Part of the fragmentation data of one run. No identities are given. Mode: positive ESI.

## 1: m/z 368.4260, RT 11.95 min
324.325 | 10 / 368.426 | 100

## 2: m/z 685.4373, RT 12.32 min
683.632 | 3 / 685.436 | 100

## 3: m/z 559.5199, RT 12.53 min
559.393 | 5 / 559.428 | 5 / 559.520 | 100

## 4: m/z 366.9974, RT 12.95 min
87.976 | 85 / 152.967 | 37 / 221.111 | 40 / 324.324 | 100

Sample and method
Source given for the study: food metagenome
Acquired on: maXis
Method: dilution 1x
Title: GFOP - subsets - Qemistree
Keywords: food, global foodomics
